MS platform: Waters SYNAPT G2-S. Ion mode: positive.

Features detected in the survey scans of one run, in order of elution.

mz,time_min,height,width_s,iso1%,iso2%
422.482,16.82,4.3e2,39,-,-
900.840,16.82,3.8e2,58,-,-
836.805,16.82,2.8e2,45,-,-
332.981,16.82,2.6e2,24,-,-
332.930,16.82,2.4e2,9,-,-
346.314,16.85,4.0e2,24,-,-
949.332,16.85,3.7e2,19,-,-
1133.349,16.85,3.4e2,13,-,-
394.444,16.85,2.9e2,72,-,-
158.160,16.85,2.3e2,17,-,-
563.520,16.85,2.2e2,26,-,-
920.765,16.89,5.2e2,35,-,-
283.048,16.89,5.2e2,22,-,-
924.782,16.89,5.0e2,19,64,-
848.799,16.89,4.8e2,24,50,-
884.758,16.89,4.3e2,22,77,-
842.700,16.89,4.1e2,17,-,-
1058.358,16.89,3.6e2,19,-,-
705.162,16.89,3.2e2,20,-,-
243.285,16.89,3.1e2,18,-,-
912.300,16.89,2.5e2,37,-,-
330.317,16.89,2.4e2,17,-,-
903.863,16.89,1.4e2,13,-,-
985.332,16.92,2.9e2,21,-,-
147.162,16.92,2.6e2,22,-,-
332.866,16.92,2.1e2,11,-,-
858.734,16.95,5.2e2,22,-,-
927.229,16.95,5.1e2,43,-,-
819.704,16.95,3.6e2,58,-,-
242.273,16.95,2.7e2,15,-,-
489.063,16.95,2.4e2,19,-,-
374.347,16.95,2.2e2,11,-,-
59.053,16.95,1.9e2,20,-,-
896.748,16.98,5.5e2,17,-,-
277.103,16.98,4.8e2,15,-,-
919.763,16.98,4.8e2,11,-,-
860.751,16.98,4.1e2,69,-,-
318.281,16.98,2.9e2,92,-,-
876.844,16.98,2.5e2,13,-,-
408.369,16.98,2.5e2,33,-,-
333.050,16.98,2.2e2,28,-,-
217.102,16.98,2.2e2,24,-,-
829.691,17.04,5.2e2,19,-,-
171.144,17.04,4.4e2,31,-,-
796.774,17.04,4.0e2,35,-,-
409.189,17.04,2.8e2,75,-,-
333.012,17.04,1.9e2,15,-,-
883.750,17.07,5.4e2,41,-,-
721.539,17.07,3.7e2,19,-,-
874.765,17.07,3.3e2,24,-,-
259.281,17.07,3.1e2,17,-,-
690.222,17.07,2.5e2,15,-,-
846.751,17.07,2.4e2,33,-,-
332.934,17.07,2.1e2,13,-,-
149.018,17.07,2.0e2,41,-,-
875.308,17.11,4.6e2,13,-,-
516.255,17.11,4.4e2,20,-,-
902.855,17.11,3.6e2,54,-,-
874.293,17.11,2.8e2,17,-,-
528.526,17.11,2.6e2,30,-,-
810.792,17.11,2.5e2,39,-,-
305.159,17.11,2.3e2,17,-,-
245.230,17.11,2.3e2,43,-,-
520.348,17.11,2.2e2,30,-,-
702.556,17.11,1.9e2,16,-,-
445.089,17.11,1.7e2,13,-,-
824.801,17.14,4.4e2,9,-,-
1150.316,17.14,3.4e2,16,-,-
332.901,17.14,2.8e2,28,-,-
838.268,17.14,2.8e2,24,-,-
837.258,17.14,2.8e2,24,-,-
608.405,17.14,2.3e2,45,-,-
1060.346,17.14,1.9e2,20,-,-
358.047,17.14,1.7e2,22,-,-
898.779,17.17,3.8e2,22,-,-
579.552,17.17,2.2e2,17,-,-
843.720,17.23,5.0e2,41,-,-
885.768,17.23,4.6e2,28,-,-
753.269,17.23,4.0e2,81,-,-
332.960,17.23,2.9e2,16,-,-
543.582,17.23,2.1e2,9,-,-
363.378,17.23,1.7e2,30,-,-
213.237,17.26,4.2e2,57,-,-
320.293,17.26,3.5e2,24,-,-
1077.272,17.26,3.3e2,45,-,-
417.042,17.26,3.2e2,58,-,-
332.383,17.26,3.1e2,20,-,-
338.345,17.26,2.7e2,26,-,-
141.132,17.26,2.0e2,19,-,-
767.296,17.26,1.8e2,13,-,-
837.286,17.26,1.7e2,19,-,-
831.705,17.29,4.9e2,32,-,-
332.308,17.29,4.5e2,32,-,-
825.806,17.29,3.0e2,67,-,-
861.752,17.29,2.8e2,24,-,-
400.992,17.29,2.4e2,41,-,-
782.177,17.29,2.0e2,11,-,-
272.258,17.29,1.8e2,19,-,-
222.081,17.29,1.6e2,15,-,-
850.820,17.32,4.3e2,8,-,-
